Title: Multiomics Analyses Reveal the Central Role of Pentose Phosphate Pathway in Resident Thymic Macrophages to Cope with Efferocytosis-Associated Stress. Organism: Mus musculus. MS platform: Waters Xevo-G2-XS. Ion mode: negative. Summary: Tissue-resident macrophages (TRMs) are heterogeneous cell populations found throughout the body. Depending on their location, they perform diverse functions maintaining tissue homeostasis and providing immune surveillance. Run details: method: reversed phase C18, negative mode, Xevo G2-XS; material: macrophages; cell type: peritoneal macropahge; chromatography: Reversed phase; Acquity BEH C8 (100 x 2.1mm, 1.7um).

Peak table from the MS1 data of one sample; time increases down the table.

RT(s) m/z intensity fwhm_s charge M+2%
313 265.147 1.6e5 58 - -
313 311.168 4.2e4 12 - -
313 293.178 3.7e4 12 - -
313 746.512 3.6e4 7 - -
316 857.518 2.0e6 3 - -
316 883.533 1.0e6 3 - -
318 859.529 2.3e5 5 - -
323 885.549 4.9e6 4 1 12
325 747.516 7.8e5 3 1 -
341 158.912 7.3e3 25 - -
342 585.351 7.5e3 4 - -
348 149.994 5.3e4 42 - -
349 761.551 1.8e4 8 - -
350 146.966 8.4e3 15 - -
351 339.199 3.5e4 34 - -
351 293.178 2.9e4 33 - -
352 326.186 7.5e3 18 - -
355 734.532 4.3e4 6 - -
355 176.843 1.4e4 36 - -
357 135.971 1.3e5 47 - -
357 311.168 4.6e4 37 - -
357 178.842 2.6e4 37 - -
357 266.150 1.7e4 30 - -
357 116.929 1.6e4 37 - -
359 297.152 7.8e3 26 - -
366 821.495 6.3e4 7 1 -
370 118.924 2.0e4 41 - -
370 180.840 9.7e3 18 - -
374 135.945 1.7e5 4 - -
374 753.547 8.8e4 3 - -
374 795.592 8.4e4 3 - -
378 162.960 1.3e4 5 - -
378 135.971 1.3e4 9 - -
381 146.966 2.0e4 21 - -
391 98.949 2.4e3 10 - -
395 118.009 3.7e3 23 - -
395 95.980 2.8e3 36 - -
400 180.840 3.5e3 42 - -
405 194.952 3.5e3 45 - -
410 96.977 2.9e3 34 - -
411 172.963 8.8e3 74 - -
421 194.952 3.5e3 45 - -
421 162.960 2.7e3 46 - -
425 117.929 2.4e3 37 - -
455 96.977 1.8e3 8 - -
465 172.969 4.4e3 5 - -
470 146.966 1.9e3 13 - -
494 162.960 1.7e3 39 - -
498 194.952 1.8e3 23 - -
504 254.917 1.7e3 10 - -
519 180.840 1.7e3 21 - -
529 96.977 2.0e3 66 - -
534 194.951 1.8e3 27 - -
